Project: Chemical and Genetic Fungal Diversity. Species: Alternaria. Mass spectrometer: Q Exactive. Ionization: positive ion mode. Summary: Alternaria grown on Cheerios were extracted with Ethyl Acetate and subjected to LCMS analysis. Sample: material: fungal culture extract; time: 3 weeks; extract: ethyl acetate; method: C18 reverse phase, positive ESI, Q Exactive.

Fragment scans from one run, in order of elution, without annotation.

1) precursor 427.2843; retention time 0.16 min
427.287/54
409.271/52
367.263/100
349.252/87
267.174/27
214.107/63
161.132/29
159.117/25
135.117/27
119.086/23
109.101/35
107.085/40
95.086/53
85.065/25
83.085/35
81.070/49
69.070/100
57.070/33

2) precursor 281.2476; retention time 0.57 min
263.237/47
245.227/68
147.117/34
136.076/44
133.101/38
123.117/28
121.101/29
119.086/27
111.117/45
109.101/46
97.101/98
95.086/63
83.086/84
81.070/69
69.070/100
67.054/29
57.070/39
55.055/34

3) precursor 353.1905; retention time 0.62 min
289.138/5
195.099/4
183.099/45
171.099/18
163.073/5
153.089/7
151.073/100
139.073/98

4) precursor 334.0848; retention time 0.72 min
334.085/6
311.069/25
294.063/9
293.058/96
289.056/8
288.053/100
271.046/6
270.042/85
252.031/8
176.985/6
158.974/15

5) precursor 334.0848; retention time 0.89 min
334.084/6
311.069/26
294.063/9
293.058/100
289.056/6
288.053/82
271.045/5
270.042/78
252.031/7
176.984/4
158.974/9

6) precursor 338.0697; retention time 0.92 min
303.030/26
286.023/6
285.019/71
274.023/7
273.020/100
258.978/12
255.010/8
240.967/60
230.983/8
226.951/23
219.032/7
212.972/12
206.037/7
184.170/31
176.071/7
163.087/6
158.060/12
146.060/7

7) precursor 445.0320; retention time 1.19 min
360.077/17
339.041/20
315.042/34
314.034/22
297.031/68
296.024/52
273.031/33
272.024/34
242.011/20
241.003/14
224.000/100
222.993/25
205.990/18
194.961/24
181.990/15
151.979/12
134.060/51
110.060/16

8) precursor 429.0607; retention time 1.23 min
341.081/6
272.081/8
252.019/7
249.054/4
244.049/10
227.043/6
226.039/100
214.107/7
208.028/42
184.028/9
56.965/29

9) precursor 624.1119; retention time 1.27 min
341.079/10
244.049/9
226.039/100
208.028/41
56.965/11

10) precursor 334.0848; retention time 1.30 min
334.085/6
311.069/28
294.062/9
293.058/100
289.057/7
288.053/100
271.044/6
270.990/21
270.042/83
252.031/9
176.984/5
158.974/13

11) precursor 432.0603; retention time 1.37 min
369.037/7
290.091/6
273.028/44
272.081/21
256.021/5
255.017/100
237.006/8
229.038/11
211.028/9

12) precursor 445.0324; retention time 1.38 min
360.076/19
315.042/29
314.033/19
297.031/72
296.024/59
273.031/43
272.024/25
267.989/18
255.018/14
242.010/18
241.003/17
224.000/100
222.992/24
205.989/19
194.961/15
151.979/11
134.060/49
110.060/18

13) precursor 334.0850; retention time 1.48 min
334.085/7
311.069/27
299.035/7
294.062/9
293.058/100
289.056/7
288.053/93
287.034/6
283.013/7
271.045/6
270.990/16
270.042/83
252.031/7
221.012/4
176.985/6
158.974/10

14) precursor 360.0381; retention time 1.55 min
360.038/100
337.071/3
319.193/2
272.081/6
257.089/7
221.012/3
216.123/3
149.023/2
123.117/3
116.107/7

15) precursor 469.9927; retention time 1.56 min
469.993/94
426.003/7
407.993/53
364.003/35
346.995/16
345.992/100
274.991/8

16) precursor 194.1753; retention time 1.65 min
177.055/12
176.070/4
165.088/100
149.060/5
135.044/15
110.060/9
69.045/4

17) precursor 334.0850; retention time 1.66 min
334.085/6
311.069/25
299.035/10
294.063/8
293.058/100
289.056/6
288.053/73
287.034/10
283.013/13
271.045/5
270.042/70
252.031/7
239.023/7
221.012/8
176.984/4
158.974/9

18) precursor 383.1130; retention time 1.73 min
360.249/5
337.055/5
329.043/5
319.041/40
303.028/20
302.036/22
301.032/100
291.030/16
290.036/19
289.032/78
259.021/24
247.021/12
195.099/5
190.086/6
183.099/11
172.075/9
151.073/29
139.073/15

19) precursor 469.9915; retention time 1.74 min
469.993/56
407.995/33
394.479/4
394.428/5
364.003/26
361.227/5
346.996/7
345.992/100
236.985/6
218.975/5
124.861/4
62.917/4

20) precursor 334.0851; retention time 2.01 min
334.086/5
311.069/25
294.062/8
294.008/4
293.058/100
289.056/6
288.053/99
271.045/6
270.990/47
270.042/86
252.031/7
176.984/6
158.974/9

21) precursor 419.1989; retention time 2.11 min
419.202/11
250.110/6
249.107/100
237.107/14
205.081/58
161.055/7

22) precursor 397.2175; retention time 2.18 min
333.165/18
227.125/14
198.113/5
195.099/74
193.083/4
183.099/63
181.083/13
165.088/64
163.072/10
153.088/52
151.073/100
147.117/4
141.089/12
139.073/33
135.118/5
95.086/5

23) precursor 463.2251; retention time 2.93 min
463.225/29
293.134/4
250.110/5
249.107/100
237.107/11
205.081/26

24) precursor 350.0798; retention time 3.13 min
350.080/10
327.064/16
310.057/6
309.053/62
307.166/4
304.048/9
291.043/6
286.037/49
269.031/7
268.027/100
250.016/8
229.975/4
225.980/5
211.964/16
202.108/5
157.050/5
147.117/8
143.094/8

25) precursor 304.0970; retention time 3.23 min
281.081/10
276.075/24
260.090/11
259.068/5
258.065/100
240.054/18
113.060/6

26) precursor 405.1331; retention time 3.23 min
363.113/7
362.106/9
349.097/14
348.089/7
281.081/7
276.075/21
259.069/5
258.065/100
240.054/15
222.043/4
215.059/4

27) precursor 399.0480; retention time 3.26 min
399.048/100
357.131/3
340.031/4
339.027/38
303.029/2
299.100/2
111.044/2

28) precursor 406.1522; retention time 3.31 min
364.110/4
364.035/15
363.191/6
363.112/17
362.190/46
362.106/17
361.214/4
349.097/22
348.089/11
281.081/7
276.076/24
259.069/10
258.092/26
258.065/100
242.098/10
240.055/15
222.042/4

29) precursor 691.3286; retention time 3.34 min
394.192/11
393.188/84
334.171/7
333.167/67
322.134/9
321.131/100
311.185/16
293.175/4
111.044/14

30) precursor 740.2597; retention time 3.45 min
558.174/20
557.170/100
556.163/15
421.219/4
420.098/33
378.051/18

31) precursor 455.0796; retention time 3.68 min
333.076/14
317.077/6
316.072/43
315.065/78
307.060/5
288.075/17
287.070/100

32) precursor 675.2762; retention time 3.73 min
357.131/16
342.139/10
341.136/100

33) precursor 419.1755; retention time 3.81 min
419.172/100
402.194/3
401.200/4
387.177/3
378.051/23
377.042/2
364.116/1
363.112/12
362.105/23
360.040/2
359.147/2
345.017/3
336.041/1
336.004/1
287.162/2
248.171/1
155.032/4
86.096/1

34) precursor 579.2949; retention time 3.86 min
320.157/10
319.154/100
301.143/12
262.152/4
261.149/53
107.086/6

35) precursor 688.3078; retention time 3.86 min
371.165/13
370.162/100
342.139/9
341.136/85

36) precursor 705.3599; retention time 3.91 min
388.217/12
388.139/4
387.214/100
342.139/4
341.136/41
247.167/29

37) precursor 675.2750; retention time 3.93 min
357.131/15
342.139/11
341.136/100

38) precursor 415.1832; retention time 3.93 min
415.182/32
374.175/5
373.173/35
331.163/31
330.154/6
220.094/7
218.079/13
203.092/5
174.053/4
164.028/4
163.024/100

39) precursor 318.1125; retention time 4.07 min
301.143/11
295.097/11
290.091/25
273.084/6
272.081/100
254.070/15
153.018/6
81.070/4

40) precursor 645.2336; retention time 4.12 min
449.132/11
448.129/88
393.069/11
392.066/100
374.056/4
345.016/6
336.004/17

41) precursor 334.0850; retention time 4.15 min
334.085/12
317.138/18
317.081/12
315.123/5
311.069/19
299.128/6
294.061/9
293.058/100
289.056/6
288.053/72
271.046/5
270.042/74
269.118/4
252.031/7
205.050/7
189.055/5
158.974/9
95.049/10

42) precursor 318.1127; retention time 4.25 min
301.143/13
299.128/6
295.097/14
290.091/26
273.084/6
272.129/4
272.081/100
254.070/15
204.066/6
186.055/6
155.034/4
153.018/8

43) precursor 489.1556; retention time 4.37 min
449.132/12
448.129/74
393.069/12
392.066/100
374.056/5
350.056/4
345.017/9
336.004/20

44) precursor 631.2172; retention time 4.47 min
449.132/6
448.129/46
435.116/11
434.113/100
393.070/5
392.067/58
379.054/9
378.051/89
360.041/6
345.016/8
336.003/12

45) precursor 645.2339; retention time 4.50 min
449.132/12
448.129/99
393.069/9
392.066/100
374.056/5
345.017/6
336.004/16

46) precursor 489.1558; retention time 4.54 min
449.132/11
448.129/75
393.069/12
392.066/100
391.058/4
374.056/5
345.017/10
336.004/20
74.096/6

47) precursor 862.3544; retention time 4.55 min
449.132/14
448.129/100
393.069/11
392.066/95
374.056/4
345.016/6
336.004/14

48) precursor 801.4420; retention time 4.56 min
438.219/12
437.216/60
434.709/13
434.207/25
415.234/4
388.218/14
387.215/100
247.167/33
58.065/5

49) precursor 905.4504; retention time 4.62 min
490.213/9
489.209/45
440.234/14
439.231/100

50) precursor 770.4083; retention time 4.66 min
440.234/17
439.231/100
437.216/8
357.158/13
355.171/11
355.116/5
354.168/63
210.037/11
190.063/12

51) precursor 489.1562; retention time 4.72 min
449.132/12
448.129/77
393.069/12
392.066/100
374.056/6
345.016/9
336.004/19

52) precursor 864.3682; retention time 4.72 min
667.266/8
449.132/24
448.129/100
393.069/19
392.066/97
374.056/4
345.016/5
336.004/13

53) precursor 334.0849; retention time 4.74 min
334.085/28
316.191/4
315.051/5
311.069/22
294.061/9
293.058/100
289.056/5
288.053/62
271.045/5
270.042/62
257.081/8
252.031/7
223.060/7
205.050/4
176.985/4
158.974/8

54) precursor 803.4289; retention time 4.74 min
448.129/5
440.235/18
439.231/100
438.219/7
437.216/5
392.066/4
388.192/12
387.189/37
346.181/5
345.178/22
178.084/8

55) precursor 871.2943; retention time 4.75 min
675.194/14
674.191/59
496.105/15
478.094/9
455.223/14
454.219/37
449.132/13
448.129/89
440.235/26
439.232/100
410.194/13
393.069/11
392.067/98
374.056/5
345.018/5
336.004/14

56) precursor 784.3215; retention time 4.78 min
449.132/15
448.129/100
393.069/10
392.066/85
345.017/4
336.004/11
277.180/9

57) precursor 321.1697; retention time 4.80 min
321.174/100
303.159/96
285.149/59
280.050/58
261.149/36
231.065/48
217.122/80
163.112/46
154.086/52
149.133/49
147.117/52
145.101/34
141.055/77
113.023/86
107.086/35
95.086/38
95.049/44
81.070/46

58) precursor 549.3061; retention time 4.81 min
549.312/34
531.298/100
473.254/38
409.273/60
406.202/27
388.190/26
351.233/22
297.221/86
295.206/56
295.169/24
267.174/32
187.148/35
123.081/25
113.060/78
95.086/26
95.049/28
85.065/67
67.054/28

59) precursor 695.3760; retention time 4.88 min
360.186/11
359.183/100
300.165/4
299.162/45
277.180/23
111.044/29

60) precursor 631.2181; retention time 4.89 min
449.131/6
448.129/44
435.117/11
434.114/100
433.118/10
393.070/5
392.067/54
379.053/7
378.051/81
360.040/4
345.017/8
336.005/11
334.999/4

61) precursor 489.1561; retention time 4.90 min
449.132/12
448.129/75
393.069/11
392.066/100
374.056/6
345.016/10
336.004/20

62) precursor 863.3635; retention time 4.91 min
666.260/14
622.233/15
604.223/15
576.228/9
469.154/13
449.133/11
448.129/100
425.128/5
394.045/5
393.069/9
392.066/97
345.017/5
336.004/13

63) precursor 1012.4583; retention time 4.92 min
694.326/10
654.304/20
653.300/90
636.293/23
635.290/100
607.296/14
605.280/19
526.227/10
458.163/58
448.129/41
438.185/29
426.185/15
413.077/14
408.174/11
402.099/12
392.066/49
389.091/34
388.084/36

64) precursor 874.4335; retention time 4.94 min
460.202/16
459.199/100
438.225/17

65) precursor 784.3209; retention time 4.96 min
449.132/20
448.129/100
393.069/14
392.066/83
345.017/4
336.004/11
277.180/7

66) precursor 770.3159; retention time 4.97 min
574.214/18
573.212/100
518.154/6
517.151/45
449.132/10
448.129/56
437.137/7
434.113/14
419.127/35
407.126/7
393.069/10
392.066/73
391.085/6
378.050/9
368.066/6
350.056/47
336.004/12
322.061/15

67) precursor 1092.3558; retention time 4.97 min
449.132/12
448.129/100
393.069/9
392.066/100
374.056/5
345.016/7
336.004/17

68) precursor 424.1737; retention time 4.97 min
384.149/13
383.146/100
323.125/16
265.191/9

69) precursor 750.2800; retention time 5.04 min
553.176/6
449.132/14
448.129/100
393.069/11
392.066/96
345.017/5
336.004/14

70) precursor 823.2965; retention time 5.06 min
449.132/11
448.129/100
393.069/8
392.066/91
374.056/4
345.016/5
336.004/13

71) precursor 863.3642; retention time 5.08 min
666.259/17
622.233/17
604.223/17
576.228/10
561.213/4
469.154/14
449.133/13
448.129/99
425.128/6
394.045/5
393.069/10
392.066/100
374.056/4
345.017/5
336.004/15
332.082/4

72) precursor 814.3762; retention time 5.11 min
439.228/17
438.225/100
399.142/6
394.199/14

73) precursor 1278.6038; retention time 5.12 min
863.363/4
667.262/10
666.259/53
623.237/7
622.233/35
604.223/21
576.228/13
561.213/7
549.229/4
534.190/5
469.154/16
449.133/11
448.129/100
425.128/7
394.045/6
393.069/8
392.066/83
336.004/8

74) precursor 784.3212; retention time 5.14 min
587.219/7
557.207/21
497.186/13
465.160/8
449.132/16
448.129/100
393.069/12
392.066/96
345.016/6
336.004/14
329.056/5
301.061/12
254.982/14
99.044/6
